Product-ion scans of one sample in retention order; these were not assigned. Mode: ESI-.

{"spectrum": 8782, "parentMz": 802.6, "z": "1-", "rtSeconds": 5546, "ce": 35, "mass": [742.6, 756.4, 784.7, 742.0, 472.2, 775.4, 677.0, 782.7, 802.5, 766.4, 783.7, 744.0, 574.6, 735.9], "intensity": [999, 160, 138, 137, 81, 65, 60, 53, 50, 39, 38, 34, 34, 31]}

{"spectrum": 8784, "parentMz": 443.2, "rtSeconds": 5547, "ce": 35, "mass": [387.4, 293.1, 425.4, 353.1, 397.6, 424.7, 371.5, 400.7, 259.3, 337.6, 183.3, 355.5, 379.5, 388.3, 277.3, 209.3, 406.4, 396.7], "intensity": [999, 388, 355, 339, 221, 200, 129, 126, 121, 111, 101, 88, 84, 72, 71, 66, 65, 65]}

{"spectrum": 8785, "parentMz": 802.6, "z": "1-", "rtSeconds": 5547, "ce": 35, "mass": [742.7, 688.4, 756.5, 787.7, 792.9, 742.0, 757.8, 734.4, 572.5, 669.8, 766.6, 600.1, 759.9, 784.5], "intensity": [999, 95, 88, 82, 70, 69, 56, 50, 49, 49, 46, 44, 34, 32]}

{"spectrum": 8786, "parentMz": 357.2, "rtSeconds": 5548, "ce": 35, "mass": [339.3, 341.4, 323.3, 271.3, 315.4, 187.0, 243.2, 285.3, 229.1, 311.0, 299.2, 297.4, 259.3, 257.1], "intensity": [999, 228, 88, 64, 61, 57, 56, 54, 45, 44, 36, 35, 31, 30]}

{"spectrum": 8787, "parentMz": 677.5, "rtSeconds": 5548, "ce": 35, "mass": [660.4, 659.6, 631.3, 347.5, 617.4, 655.6, 613.2, 581.5, 269.4, 397.8, 344.3, 391.6, 421.4, 424.2, 583.6, 255.4, 614.3, 452.2], "intensity": [999, 831, 380, 267, 263, 210, 190, 175, 167, 143, 138, 138, 123, 106, 105, 102, 99, 88]}

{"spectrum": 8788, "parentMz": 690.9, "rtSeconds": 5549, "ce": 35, "mass": [672.9, 644.7, 690.7, 654.5, 600.5, 658.5, 613.3, 623.2, 676.7, 400.3, 566.4, 615.6, 673.7, 617.0, 662.3, 671.4, 660.5, 646.5], "intensity": [999, 828, 735, 403, 350, 299, 288, 175, 166, 159, 111, 106, 98, 93, 88, 57, 51, 47]}

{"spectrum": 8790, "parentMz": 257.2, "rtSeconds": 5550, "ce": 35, "mass": [239.0, 211.1, 229.3, 221.3, 213.0, 92.9, 197.3, 189.1, 237.5, 195.3, 172.9, 240.1, 220.0, 199.0, 227.5, 74.9, 163.4, 144.0], "intensity": [999, 465, 393, 386, 329, 174, 133, 126, 93, 92, 87, 81, 72, 60, 56, 49, 40, 39]}

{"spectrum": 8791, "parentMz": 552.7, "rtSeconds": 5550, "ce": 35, "mass": [534.9, 537.4, 221.9, 456.1, 535.9, 507.2, 508.5, 552.9, 309.2, 490.9, 515.0, 487.8, 219.9, 457.2, 204.0, 314.1, 485.3, 441.5], "intensity": [999, 600, 445, 343, 340, 324, 298, 225, 210, 191, 153, 127, 113, 100, 93, 82, 79, 69]}

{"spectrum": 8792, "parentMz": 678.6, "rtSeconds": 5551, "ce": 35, "mass": [660.3, 634.3, 670.3, 632.4, 650.0, 678.3, 606.5, 491.1, 624.3, 610.3, 640.5, 669.2, 661.5, 534.4, 462.5, 610.9, 598.9, 362.9], "intensity": [999, 336, 266, 252, 211, 167, 156, 143, 137, 130, 127, 94, 87, 86, 77, 70, 56, 52]}

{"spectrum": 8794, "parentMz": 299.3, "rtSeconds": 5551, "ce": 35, "mass": [281.3, 262.1, 263.9, 253.3, 255.3, 283.1, 263.0, 199.4, 227.3, 256.3, 239.4, 279.4], "intensity": [999, 412, 292, 281, 257, 208, 193, 156, 102, 87, 46, 41]}

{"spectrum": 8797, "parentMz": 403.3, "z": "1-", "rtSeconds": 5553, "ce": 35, "mass": [385.2, 387.5, 339.4, 357.2, 371.4, 360.0, 303.0, 288.9, 403.2, 152.9, 241.0, 299.2, 292.5, 373.3, 341.3, 359.2], "intensity": [999, 476, 275, 221, 64, 62, 61, 58, 56, 50, 47, 42, 41, 39, 38, 36]}

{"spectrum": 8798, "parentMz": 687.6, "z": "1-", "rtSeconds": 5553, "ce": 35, "mass": [642.7, 581.0, 641.8, 670.1, 646.8, 632.7, 650.2, 667.8, 598.5, 671.0, 679.5, 622.8, 644.1, 501.4, 549.2, 331.3, 461.5, 560.5], "intensity": [999, 205, 187, 110, 55, 52, 48, 45, 44, 43, 42, 41, 35, 33, 32, 32, 32, 31]}

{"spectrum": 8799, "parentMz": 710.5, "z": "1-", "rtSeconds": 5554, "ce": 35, "mass": [279.3, 447.3, 387.4, 280.4, 663.7, 692.4, 388.4, 691.1, 701.3, 676.6, 693.1, 602.7, 656.5, 598.3, 437.5], "intensity": [999, 241, 156, 133, 91, 88, 52, 52, 49, 49, 49, 41, 38, 34, 31]}

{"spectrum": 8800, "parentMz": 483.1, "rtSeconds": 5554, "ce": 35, "mass": [465.2, 437.2, 439.2, 447.4, 464.3, 425.0, 436.3, 421.6, 438.6, 407.2, 463.2, 363.3, 420.3, 399.5, 457.4, 393.3, 451.4, 414.4], "intensity": [999, 830, 560, 387, 383, 358, 276, 263, 254, 241, 221, 178, 167, 156, 153, 151, 151, 126]}

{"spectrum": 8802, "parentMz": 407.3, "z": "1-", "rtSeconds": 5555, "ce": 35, "mass": [389.3, 343.4], "intensity": [999, 70]}

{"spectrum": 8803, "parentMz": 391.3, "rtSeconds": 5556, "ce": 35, "mass": [345.3, 373.2, 327.4, 337.3, 374.3, 346.8, 375.3], "intensity": [999, 372, 285, 114, 56, 40, 39]}

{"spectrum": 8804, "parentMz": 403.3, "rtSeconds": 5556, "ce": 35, "mass": [387.4, 385.3, 384.4, 339.4, 153.0, 357.3, 359.3, 275.5, 386.2, 319.0, 343.6, 376.0, 367.5, 289.2, 341.7, 350.2, 215.4, 349.2], "intensity": [999, 699, 305, 211, 154, 118, 113, 95, 72, 63, 62, 61, 55, 44, 41, 39, 35, 33]}

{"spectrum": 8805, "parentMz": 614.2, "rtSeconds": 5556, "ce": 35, "mass": [595.7, 596.4, 577.2, 523.1, 567.5, 512.2, 552.5, 569.8, 545.7, 576.5, 491.2, 584.5, 278.2, 614.0, 597.6, 597.0, 341.3, 243.6], "intensity": [999, 377, 362, 360, 331, 317, 278, 242, 233, 217, 159, 151, 147, 128, 123, 116, 99, 91]}

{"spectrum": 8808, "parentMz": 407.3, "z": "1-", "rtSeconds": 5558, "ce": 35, "mass": [389.4, 343.4, 329.3], "intensity": [999, 112, 36]}

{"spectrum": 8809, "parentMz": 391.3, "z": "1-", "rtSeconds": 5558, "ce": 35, "mass": [345.3, 373.3, 327.2, 337.3, 374.4, 375.3], "intensity": [999, 462, 135, 113, 43, 37]}

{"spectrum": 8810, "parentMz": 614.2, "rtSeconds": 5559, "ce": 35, "mass": [596.3, 597.5, 595.7, 570.7, 353.1, 614.2, 605.9, 557.2, 233.2, 560.3, 568.2, 591.4, 585.2, 505.6, 509.7, 329.5, 577.3, 481.4], "intensity": [999, 973, 699, 520, 450, 363, 347, 335, 315, 308, 281, 277, 272, 263, 250, 213, 183, 154]}

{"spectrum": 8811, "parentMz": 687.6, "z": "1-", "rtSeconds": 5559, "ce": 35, "mass": [642.7, 672.4, 625.0, 581.1, 670.2, 641.7, 671.2, 501.7, 466.5, 395.0, 612.4, 652.4, 643.3], "intensity": [999, 244, 130, 120, 75, 75, 72, 69, 56, 52, 51, 46, 38]}

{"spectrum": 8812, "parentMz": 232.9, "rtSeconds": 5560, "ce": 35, "mass": [214.9], "intensity": [999]}

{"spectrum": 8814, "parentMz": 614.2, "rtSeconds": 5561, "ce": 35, "mass": [432.1, 567.8, 292.2, 596.3, 597.1, 576.6, 570.3, 566.4, 510.3, 508.6, 402.3, 376.0, 539.7, 360.8, 343.1, 546.4, 605.6, 600.5], "intensity": [999, 851, 815, 812, 757, 746, 725, 656, 559, 516, 470, 381, 353, 349, 331, 278, 269, 262]}

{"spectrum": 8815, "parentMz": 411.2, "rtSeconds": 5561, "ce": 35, "mass": [339.3, 393.5, 357.2, 353.0, 281.3, 349.4, 390.4, 392.8, 410.9, 367.4, 394.7, 329.0, 159.2, 375.4, 355.2, 391.4, 366.2, 165.1], "intensity": [999, 517, 302, 248, 190, 150, 145, 119, 113, 89, 81, 76, 71, 71, 58, 57, 55, 42]}

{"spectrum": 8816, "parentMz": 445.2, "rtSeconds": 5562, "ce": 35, "mass": [381.1, 427.3, 401.0, 271.4, 388.4, 389.5, 387.3, 353.4, 385.1, 409.4, 428.1, 277.5, 331.3, 370.8, 253.4, 416.8], "intensity": [999, 271, 108, 104, 102, 100, 87, 67, 60, 58, 47, 46, 45, 33, 31, 31]}

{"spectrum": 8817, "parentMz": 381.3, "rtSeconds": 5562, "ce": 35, "mass": [363.3, 313.2, 337.4, 301.3, 167.2, 345.3, 297.1, 321.5, 283.5, 248.3, 334.8, 365.5, 223.1, 225.1, 355.2, 338.3, 155.0, 361.3], "intensity": [999, 723, 673, 360, 143, 143, 142, 123, 119, 100, 94, 89, 84, 76, 74, 69, 65, 63]}

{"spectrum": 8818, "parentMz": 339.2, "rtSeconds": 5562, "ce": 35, "mass": [321.3, 284.9, 323.3, 271.2, 183.0, 277.3, 295.2, 311.4, 184.0, 293.3, 322.2], "intensity": [999, 281, 263, 222, 175, 86, 82, 70, 41, 37, 33]}

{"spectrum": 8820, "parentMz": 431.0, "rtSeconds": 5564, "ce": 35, "mass": [413.1, 169.0, 412.5, 281.1, 257.1, 415.1, 341.5, 367.3, 368.3, 312.1, 342.5, 388.4, 409.0, 335.2, 339.8, 387.4, 385.3, 323.2], "intensity": [999, 879, 832, 493, 350, 267, 235, 227, 185, 172, 164, 128, 117, 116, 110, 110, 108, 102]}

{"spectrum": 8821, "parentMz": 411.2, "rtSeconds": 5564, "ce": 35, "mass": [339.3, 393.4, 357.3, 391.4, 281.2, 392.7, 353.2, 394.4, 375.3, 367.2, 368.3, 374.6, 390.4, 411.0, 351.3, 271.3, 341.6, 337.1], "intensity": [999, 326, 205, 182, 175, 148, 146, 124, 114, 111, 79, 74, 71, 64, 51, 50, 47, 35]}

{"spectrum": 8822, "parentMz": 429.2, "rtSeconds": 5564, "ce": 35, "mass": [339.3, 410.7, 341.2, 411.5, 413.3, 343.1, 383.2, 285.1, 357.3, 385.0, 365.5, 426.6, 321.1, 344.3, 313.5, 393.3, 325.4, 169.2], "intensity": [999, 721, 628, 617, 315, 260, 186, 176, 151, 149, 140, 121, 119, 103, 95, 77, 72, 72]}

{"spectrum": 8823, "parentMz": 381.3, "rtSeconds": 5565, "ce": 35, "mass": [363.3, 336.8, 335.1, 364.0, 313.3, 231.0, 337.5, 352.5, 320.8, 253.4, 301.5, 381.1, 305.8, 323.2, 223.1, 341.3, 353.5, 299.2], "intensity": [999, 672, 482, 412, 371, 201, 196, 193, 186, 185, 166, 156, 147, 132, 103, 94, 92, 83]}

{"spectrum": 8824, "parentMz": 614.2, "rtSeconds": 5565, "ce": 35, "mass": [596.1, 570.9, 607.0, 387.5, 555.1, 579.2, 597.1, 568.4, 594.4, 509.6, 531.7, 585.5, 608.5, 569.5, 578.4, 607.8, 545.3, 407.3], "intensity": [999, 543, 422, 400, 367, 290, 287, 283, 272, 249, 226, 218, 193, 185, 179, 157, 125, 119]}

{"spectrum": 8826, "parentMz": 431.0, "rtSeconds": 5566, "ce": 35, "mass": [412.9, 281.1, 169.0, 339.4, 395.2, 341.5, 257.3, 340.2, 357.4, 209.3, 162.0, 254.4, 317.1, 415.3, 413.6, 403.1, 342.4, 371.2], "intensity": [999, 360, 350, 205, 153, 127, 125, 117, 116, 94, 92, 92, 91, 87, 85, 67, 65, 55]}

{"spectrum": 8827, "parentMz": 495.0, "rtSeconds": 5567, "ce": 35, "mass": [431.1, 476.3, 477.4], "intensity": [999, 56, 52]}

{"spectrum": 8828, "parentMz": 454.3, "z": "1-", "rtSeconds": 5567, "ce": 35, "mass": [408.4, 407.6, 436.3], "intensity": [999, 175, 87]}

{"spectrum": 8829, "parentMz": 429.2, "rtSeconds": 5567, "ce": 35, "mass": [411.2, 341.3, 339.3, 384.8, 323.4, 383.3, 325.3, 393.3, 357.3, 409.3, 412.1, 359.0, 307.1, 386.0, 327.0, 343.3, 257.4, 143.9], "intensity": [999, 980, 974, 342, 296, 292, 262, 184, 177, 153, 131, 88, 87, 86, 86, 83, 79, 75]}

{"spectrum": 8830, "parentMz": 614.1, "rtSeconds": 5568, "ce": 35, "mass": [596.0, 570.8, 597.2, 600.0, 605.9, 568.2, 268.3, 461.4, 325.3, 569.7, 577.4, 268.9, 387.6, 275.0, 555.9, 314.0, 534.2, 583.2], "intensity": [999, 744, 418, 392, 376, 363, 340, 290, 260, 211, 190, 172, 154, 130, 123, 118, 113, 110]}

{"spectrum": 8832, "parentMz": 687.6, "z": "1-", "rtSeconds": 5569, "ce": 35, "mass": [641.8, 669.5, 671.4, 643.5, 667.0], "intensity": [999, 88, 80, 40, 38]}

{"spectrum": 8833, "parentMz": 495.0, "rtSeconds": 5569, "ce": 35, "mass": [431.1, 477.3, 456.4, 476.6, 458.1], "intensity": [999, 81, 60, 54, 34]}

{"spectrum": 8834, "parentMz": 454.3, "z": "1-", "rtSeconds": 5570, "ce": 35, "mass": [408.3, 435.9], "intensity": [999, 48]}

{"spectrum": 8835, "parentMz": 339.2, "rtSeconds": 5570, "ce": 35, "mass": [321.4, 323.4, 271.3, 183.0, 295.2, 285.2, 338.9], "intensity": [999, 198, 172, 132, 120, 119, 33]}

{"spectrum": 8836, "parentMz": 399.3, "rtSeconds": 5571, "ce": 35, "mass": [381.9, 381.3, 363.9, 353.2, 343.5, 345.3, 135.1, 355.1, 355.9, 325.3, 297.0, 353.8, 301.5], "intensity": [999, 541, 322, 135, 127, 88, 62, 57, 43, 40, 34, 33, 30]}

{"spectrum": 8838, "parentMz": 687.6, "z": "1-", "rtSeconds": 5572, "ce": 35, "mass": [641.8, 640.9, 687.8, 669.4, 613.6], "intensity": [999, 95, 62, 60, 50]}

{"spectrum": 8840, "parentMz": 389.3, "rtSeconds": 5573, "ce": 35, "mass": [371.3, 372.3, 373.4], "intensity": [999, 201, 118]}

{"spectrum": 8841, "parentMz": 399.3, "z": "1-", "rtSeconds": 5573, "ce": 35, "mass": [381.7, 363.8, 343.4, 355.2, 345.3, 353.5, 251.2, 382.4, 301.1], "intensity": [999, 287, 114, 99, 75, 46, 42, 41, 31]}

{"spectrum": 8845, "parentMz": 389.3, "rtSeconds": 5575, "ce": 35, "mass": [371.4, 372.3, 373.4], "intensity": [999, 168, 130]}

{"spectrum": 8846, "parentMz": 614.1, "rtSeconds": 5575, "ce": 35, "mass": [595.6, 596.6, 546.0, 570.4, 599.1, 399.5, 582.6, 581.6, 568.0, 369.4, 333.2, 523.9, 541.6, 343.5, 492.7, 505.7, 271.2, 374.0], "intensity": [999, 481, 288, 175, 166, 148, 130, 106, 104, 99, 97, 97, 96, 88, 86, 86, 84, 78]}

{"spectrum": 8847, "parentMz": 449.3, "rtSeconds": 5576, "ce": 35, "mass": [431.3, 403.6, 432.2, 403.0, 413.4, 347.2, 389.3, 224.9, 449.4, 221.3, 434.7, 395.3, 391.2, 181.1, 387.6, 405.4, 349.5, 297.9], "intensity": [999, 933, 739, 423, 323, 189, 183, 164, 152, 133, 124, 117, 110, 108, 104, 102, 100, 96]}

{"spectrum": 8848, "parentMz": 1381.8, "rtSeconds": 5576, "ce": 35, "mass": [1060.5, 1364.9], "intensity": [999, 643]}

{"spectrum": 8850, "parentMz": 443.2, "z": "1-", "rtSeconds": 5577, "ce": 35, "mass": [387.4, 425.2, 293.2, 407.0, 353.4, 397.2, 389.6, 335.3, 399.5, 324.2, 355.3, 235.4, 337.3, 388.5, 407.7, 339.5, 384.7, 370.8], "intensity": [999, 714, 389, 257, 234, 228, 190, 187, 174, 143, 127, 126, 109, 107, 107, 106, 94, 91]}

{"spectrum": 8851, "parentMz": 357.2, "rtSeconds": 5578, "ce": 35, "mass": [339.3, 323.4, 341.3, 271.3, 285.2, 297.3, 299.4, 269.2, 243.2, 185.0], "intensity": [999, 119, 108, 82, 58, 54, 53, 51, 44, 33]}

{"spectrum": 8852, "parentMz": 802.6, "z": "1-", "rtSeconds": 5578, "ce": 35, "mass": [742.6, 802.7, 785.1, 756.8, 740.5, 693.1, 455.5, 709.9], "intensity": [999, 103, 76, 68, 62, 51, 47, 36]}

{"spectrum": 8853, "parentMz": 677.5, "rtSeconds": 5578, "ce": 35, "mass": [659.0, 667.9, 659.6, 660.5, 605.2, 661.2, 631.1, 677.7, 593.2, 613.2, 558.9, 662.9, 503.6, 255.2, 634.1, 641.6, 615.4, 649.2], "intensity": [999, 939, 930, 769, 644, 558, 499, 432, 240, 209, 195, 164, 160, 154, 137, 137, 126, 123]}

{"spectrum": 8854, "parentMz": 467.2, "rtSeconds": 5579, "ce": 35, "mass": [449.3, 450.3, 451.3, 420.9, 423.2], "intensity": [999, 337, 52, 49, 47]}

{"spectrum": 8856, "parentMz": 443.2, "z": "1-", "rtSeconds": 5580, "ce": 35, "mass": [387.4, 425.5, 424.7, 353.2, 399.5, 389.4, 293.2, 388.5, 407.5, 339.2, 400.1, 271.1, 370.8, 335.3, 243.1, 416.8, 191.1, 337.6], "intensity": [999, 704, 514, 414, 378, 242, 193, 174, 135, 116, 104, 95, 88, 81, 76, 74, 67, 62]}

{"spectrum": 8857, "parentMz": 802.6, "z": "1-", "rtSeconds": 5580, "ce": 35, "mass": [742.6, 784.6, 756.1, 794.2, 744.5, 740.7, 802.8, 534.0, 798.8], "intensity": [999, 163, 122, 88, 52, 52, 51, 50, 41]}

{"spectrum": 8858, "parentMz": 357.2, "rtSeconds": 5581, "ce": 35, "mass": [339.2, 341.4, 299.3, 243.3, 323.2, 313.2, 215.2, 257.1, 273.2, 285.3, 315.5, 271.1, 297.3, 187.0, 269.2], "intensity": [999, 220, 72, 65, 61, 58, 52, 44, 43, 42, 42, 37, 35, 35, 32]}

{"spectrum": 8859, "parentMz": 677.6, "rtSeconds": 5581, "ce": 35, "mass": [659.4, 677.9, 605.5, 255.4, 630.7, 660.3, 538.2, 640.3, 644.7, 609.5, 440.2, 610.1, 613.1, 431.0, 608.3, 391.2, 623.1, 476.3], "intensity": [999, 360, 275, 217, 165, 133, 110, 110, 110, 109, 107, 94, 93, 92, 91, 85, 64, 62]}

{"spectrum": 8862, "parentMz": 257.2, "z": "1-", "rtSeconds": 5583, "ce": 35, "mass": [211.0, 239.1, 213.1, 241.0, 229.2, 195.2, 197.2, 221.1, 200.8, 87.0, 93.1, 159.2, 99.1, 157.4, 215.4, 144.0, 228.2, 257.1], "intensity": [999, 987, 902, 300, 157, 154, 143, 118, 103, 55, 51, 49, 49, 49, 49, 48, 41, 39]}

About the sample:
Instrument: LTQ-FT (Thermo Fisher Scientific)
Sample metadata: blank injection
Dataset: LC-MS analysis of parsley
Accession: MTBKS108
